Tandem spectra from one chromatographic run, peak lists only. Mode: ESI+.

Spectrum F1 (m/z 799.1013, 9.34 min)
strong (>30%): 605.072 411.045 217.018
medium (5-30%): 799.105
weak (<5%): 587.061 393.035

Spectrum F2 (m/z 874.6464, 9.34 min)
strong (>30%): 874.647 680.618 217.017
weak (<5%): 195.037

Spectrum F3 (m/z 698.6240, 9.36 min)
strong (>30%): 698.622 341.304
medium (5-30%): 681.598
weak (<5%): 663.614 607.566 425.364 397.331 371.356 370.353 369.351

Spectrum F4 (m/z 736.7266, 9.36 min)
strong (>30%): 736.726 575.503
medium (5-30%): 719.580 701.571 493.426 465.406 463.378 439.378 437.359 431.279 59.063
weak (<5%): 719.621 683.561 677.585 660.667 660.647 637.674 603.520 577.527 521.443 519.429 491.388 449.292 369.359 341.304 239.238 179.003 57.073

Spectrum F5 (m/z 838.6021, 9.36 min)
strong (>30%): 778.587 773.536 761.507
medium (5-30%): 821.584 791.559 779.625 779.602 680.622 676.573 655.605 577.482 543.451 419.240 184.074
weak (<5%): 821.668 820.544 791.527 776.506 732.544 597.480 593.502 579.512 577.513 565.522 565.485 547.454 541.430 517.424

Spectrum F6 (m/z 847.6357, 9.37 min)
strong (>30%): 847.628 195.036
medium (5-30%): 789.644 680.626 680.577 431.375 430.382 430.368 429.374 221.086
weak (<5%): 789.610 683.626 681.619 662.630 549.432 184.073 59.061

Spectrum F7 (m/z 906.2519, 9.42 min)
strong (>30%): 906.257
medium (5-30%): 429.089 355.070
weak (<5%): 889.217 503.110 415.032 400.989 369.119 341.018 295.104 281.051 267.000 221.084 207.033 147.066

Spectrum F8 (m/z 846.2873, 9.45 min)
strong (>30%): 846.290
medium (5-30%): 430.375 429.370 369.121 295.104 281.049 221.084
weak (<5%): 843.622 829.260 808.580 788.613 787.659 703.583 661.611 517.167 487.416 443.146 429.087 369.160 355.069 239.094 225.043 207.033 195.036 184.073 163.116 149.044 147.066

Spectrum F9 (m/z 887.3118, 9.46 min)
strong (>30%): 887.317
medium (5-30%): 59.063
weak (<5%): 870.736 869.718 852.767 843.558 835.561 827.541 824.558 810.630 792.541 782.716 780.569 780.542 721.451 615.497 607.310 599.511 576.508 575.506 238.076 237.077 195.036 185.083 184.069

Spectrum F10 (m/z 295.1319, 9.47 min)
strong (>30%): 237.085 195.036 116.969
medium (5-30%): 134.978
weak (<5%): 152.989

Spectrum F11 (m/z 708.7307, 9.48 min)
strong (>30%): 708.730
medium (5-30%): 691.586 690.668 673.590 624.643 624.620 369.351 367.333 340.355 311.298 59.062
weak (<5%): 691.646 673.613 673.561 650.669 593.556 411.368 393.366 339.279 295.226 277.220 215.172 175.146

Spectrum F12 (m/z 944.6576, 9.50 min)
strong (>30%): 569.332 359.315
medium (5-30%): 927.635 909.631 625.465 597.431 553.298 483.385 471.227 427.257 341.305
weak (<5%): 941.680 485.240 389.146

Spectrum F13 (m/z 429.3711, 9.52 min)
strong (>30%): 429.370
medium (5-30%): 371.055 195.036 165.090
weak (<5%): 383.335 359.291 329.004 311.000 268.957 247.162 219.160 205.122 203.141 193.123 193.050 193.023 191.107 177.093 175.117 173.127 163.108 159.014 151.078 149.096 137.094 131.081 123.120 116.966

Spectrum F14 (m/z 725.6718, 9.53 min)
strong (>30%): 707.716 666.468 542.477 441.404 59.063
medium (5-30%): 708.597 689.562 440.398 195.037 100.110

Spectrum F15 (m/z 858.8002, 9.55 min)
strong (>30%): 858.798 549.489 547.470
medium (5-30%): 841.689 793.552 763.508 575.498 195.037 184.072 59.063
weak (<5%): 823.655 782.728 775.568 775.533 675.502 599.504 585.455 577.507 575.515 561.464 427.246 415.373 397.366 339.297

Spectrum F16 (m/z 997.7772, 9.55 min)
strong (>30%): 997.785 445.366 429.372
medium (5-30%): 503.416 488.433 446.373 430.378
weak (<5%): 937.570 880.720 685.539 457.421 403.362 385.348 307.295 289.288 184.072 167.070

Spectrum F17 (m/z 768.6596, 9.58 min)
strong (>30%): 751.644 750.737 750.712 191.108 184.073 151.075
medium (5-30%): 751.601 733.498 732.706 686.550 627.540 627.514 601.513 579.542 523.470 467.384 397.303 313.285 287.200 231.209 219.211 219.138 205.122 189.162 177.167 149.131 123.117 59.063

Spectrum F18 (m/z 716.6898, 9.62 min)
strong (>30%): 716.680
medium (5-30%): 703.588 681.626 503.293 59.063
weak (<5%): 703.642 703.613 699.620 699.594 609.261 231.212 184.071

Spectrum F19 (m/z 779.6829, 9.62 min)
strong (>30%): 779.676 744.620
medium (5-30%): 762.630 726.617 719.583 474.325 462.290 221.048 59.063
weak (<5%): 762.717 761.732 761.650 732.604 702.580 492.340 491.335 490.323 479.307 473.342 473.323 379.290 323.229 238.052 238.039 237.042 222.045 210.013 209.009

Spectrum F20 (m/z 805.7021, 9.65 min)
strong (>30%): 805.697
medium (5-30%): 59.063
weak (<5%): 803.123 788.678 787.783 747.599 746.488 745.519 706.719 704.630 703.618 688.694 622.483 600.519 184.072

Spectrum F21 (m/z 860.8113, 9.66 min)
strong (>30%): 860.815
medium (5-30%): 601.516 575.504 547.471
weak (<5%): 843.707 843.533 825.768 802.749 800.427 784.756 784.725 603.526 577.502 573.502 573.479 561.437 549.486 545.456 264.260 196.040 195.035 184.070 59.064

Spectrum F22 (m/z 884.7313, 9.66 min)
strong (>30%): 884.728
medium (5-30%): 867.710 575.504 573.487
weak (<5%): 881.893 867.678 849.694 821.718 703.629 690.561 613.464 611.474 601.518 599.508 599.489 597.484 587.458 577.559 577.518 573.637 337.274 313.278 184.073 59.063

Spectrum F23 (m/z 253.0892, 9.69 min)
strong (>30%): 195.037 116.968 59.063
medium (5-30%): 253.092 134.979
weak (<5%): 152.988 114.952 88.937

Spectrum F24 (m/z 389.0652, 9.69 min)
strong (>30%): 195.036
medium (5-30%): 389.064 371.054 116.968
weak (<5%): 134.979

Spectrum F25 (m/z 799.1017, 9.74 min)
strong (>30%): 605.072 411.046 217.017
medium (5-30%): 799.098 587.057
weak (<5%): 781.093 393.033

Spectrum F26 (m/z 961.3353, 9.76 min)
strong (>30%): 695.409 650.507 517.347 457.320 59.062
medium (5-30%): 943.723 649.526

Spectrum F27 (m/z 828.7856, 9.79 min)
strong (>30%): 810.767
medium (5-30%): 811.676 810.709 770.584 601.524 587.510 575.492 573.488 561.485 548.539 546.523 544.502 531.446 530.536 264.268 184.074
weak (<5%): 811.703 746.661 717.642 645.485 645.458 599.514 589.511 555.417 533.458 522.515 520.507 236.236

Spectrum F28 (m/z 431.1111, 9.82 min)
strong (>30%): 237.083 195.036
medium (5-30%): 431.112 116.968
weak (<5%): 152.987 134.978

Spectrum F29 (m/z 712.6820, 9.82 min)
strong (>30%): 677.640
medium (5-30%): 712.679 411.379 341.305
weak (<5%): 439.414

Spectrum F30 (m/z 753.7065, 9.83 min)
strong (>30%): 753.699
medium (5-30%): 479.402 59.063
weak (<5%): 736.691 735.739 735.712 694.522 552.545 510.451 507.441 496.430 494.422 480.395 469.373 177.117

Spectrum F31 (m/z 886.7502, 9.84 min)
strong (>30%): 886.744 575.501
medium (5-30%): 869.718 577.515
weak (<5%): 613.480

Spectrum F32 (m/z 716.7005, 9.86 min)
strong (>30%): 716.699
medium (5-30%): 369.352 59.063
weak (<5%): 699.595 699.445 681.664 609.245 525.475

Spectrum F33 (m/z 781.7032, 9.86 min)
strong (>30%): 781.693
medium (5-30%): 746.631 722.530 598.483 59.062
weak (<5%): 779.271 764.635 764.604 746.598 728.630 722.516 722.486 722.468 721.466 597.479 576.500 536.467 522.461 509.455 494.319 481.411 476.344 475.335 239.040 223.043 146.981 123.113 116.111

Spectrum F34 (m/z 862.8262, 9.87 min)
strong (>30%): 862.826 603.531 575.502
medium (5-30%): 827.694 589.480 577.520 549.485
weak (<5%): 859.965 845.852 845.728 845.704 844.811 827.539 780.561 601.542 601.514 597.488 580.571 573.493 565.473 563.472 547.483 547.463 545.447 337.269 265.253 195.037 59.063

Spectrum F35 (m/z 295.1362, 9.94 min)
strong (>30%): 237.084 195.036 116.968
medium (5-30%): 134.979
weak (<5%): 295.139 152.990

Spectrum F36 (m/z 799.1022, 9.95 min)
strong (>30%): 411.047 217.017
medium (5-30%): 799.101 605.073 587.056
weak (<5%): 605.110

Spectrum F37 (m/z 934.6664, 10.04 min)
strong (>30%): 934.668 876.707 849.691
medium (5-30%): 916.812 890.696
weak (<5%): 917.737 899.864 852.718 852.677 649.506 640.489 588.480 569.452

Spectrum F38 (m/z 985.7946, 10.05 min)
strong (>30%): 985.789
medium (5-30%): 925.727 925.684 900.702 876.700 59.064
weak (<5%): 927.700 926.773 926.682 903.719 903.696 900.748 894.824 791.608 639.500 619.478 617.466 603.538 599.510 573.492 446.364 430.380 325.211 195.036 122.082

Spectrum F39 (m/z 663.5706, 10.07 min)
strong (>30%): 663.580 369.353
medium (5-30%): 607.390 551.326 495.262
weak (<5%): 439.205 387.286 383.128 368.176 295.232 147.115 123.116

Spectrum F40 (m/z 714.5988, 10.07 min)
strong (>30%): 714.602 369.351
medium (5-30%): 385.348 367.335
weak (<5%): 540.476 313.282 243.212 233.226 229.200 219.212 215.183 201.163 175.147 161.130 147.115 135.118 133.101

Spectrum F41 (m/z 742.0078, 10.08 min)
strong (>30%): 742.004 706.675 577.848
medium (5-30%): 659.926 440.414 341.308
weak (<5%): 724.689 659.953 576.817 495.443 439.415 342.312

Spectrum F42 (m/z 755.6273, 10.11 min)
strong (>30%): 755.632
medium (5-30%): 738.638 510.465 482.441 59.065
weak (<5%): 738.568 566.494 524.459 523.477 509.456 496.448 342.316 342.295 341.327

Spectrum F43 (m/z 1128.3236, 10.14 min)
strong (>30%): 1128.312
medium (5-30%): 429.087 355.070
weak (<5%): 1111.281 651.144 577.126 503.107 415.033 400.986 369.118 341.019 295.106 281.051 221.084 207.034

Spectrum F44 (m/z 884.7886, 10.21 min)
strong (>30%): 867.737 866.826 599.501 589.518 587.502
medium (5-30%): 849.727 625.516 612.881 603.534 601.515 597.487 585.486 581.834 580.827 579.824 575.499 573.486 561.486
weak (<5%): 855.744 613.891 613.517 611.874 611.500 563.504 337.272 263.239 262.256 261.221

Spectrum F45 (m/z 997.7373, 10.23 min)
strong (>30%): 997.745 195.036
medium (5-30%): 980.687 937.724 895.751 877.722 651.536 650.513 649.517 631.456 625.518 623.516 601.520 599.506 575.506 143.118 116.969
weak (<5%): 980.795 980.596 937.778 676.533 623.483 599.484 573.486 429.378 339.297 337.279 319.196

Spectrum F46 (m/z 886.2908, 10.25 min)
strong (>30%): 886.294 613.890 581.834
medium (5-30%): 867.834 582.839 580.826
weak (<5%): 877.723 868.837 614.896 612.886 588.505 587.589

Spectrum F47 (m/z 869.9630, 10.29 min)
strong (>30%): 855.750 855.720 811.598 599.520 599.493 573.503 573.476 572.574
medium (5-30%): 834.699 811.575 597.490 575.507 574.486 570.557 250.251 109.102
weak (<5%): 263.248 184.083

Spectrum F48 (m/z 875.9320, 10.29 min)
strong (>30%): 858.750 602.512 601.509 600.506 578.512 577.509 576.503 575.496
medium (5-30%): 840.734 604.527 603.522 599.503 580.525 579.523 574.488
weak (<5%): 872.967 573.485 264.239 263.235

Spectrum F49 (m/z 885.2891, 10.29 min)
strong (>30%): 885.281 866.832 580.828
medium (5-30%): 867.838 613.892 612.882 602.517 601.503 600.504 599.506 587.506 586.581 585.493 581.837 578.509 577.509 576.505 564.508 563.500 264.269
weak (<5%): 867.749 858.761 628.570 625.516 588.507 587.586 579.824 236.237

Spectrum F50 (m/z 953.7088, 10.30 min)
strong (>30%): 881.754 603.529 601.513 599.498 575.501
medium (5-30%): 935.828 898.783 893.713 893.676 863.753 759.568 758.559 671.497 633.587 627.506 625.510 597.489 577.502 543.460 527.486 525.465 339.288 337.276 319.261 265.254 263.238
weak (<5%): 602.529 507.448

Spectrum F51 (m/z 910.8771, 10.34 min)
strong (>30%): 892.844 589.517
medium (5-30%): 903.735 893.760 828.711 651.530 637.520 630.614 625.517 623.503 613.516 612.606 611.501 563.503 287.236 262.254
weak (<5%): 875.737 628.597 601.515 599.504 591.535 587.496 339.289 337.275 327.290 269.226 264.269 203.179

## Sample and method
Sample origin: Homo sapiens
Material: fasted plasma
Clinical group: bipolar disorder (type I)
Method: positive mode QTOF
Title: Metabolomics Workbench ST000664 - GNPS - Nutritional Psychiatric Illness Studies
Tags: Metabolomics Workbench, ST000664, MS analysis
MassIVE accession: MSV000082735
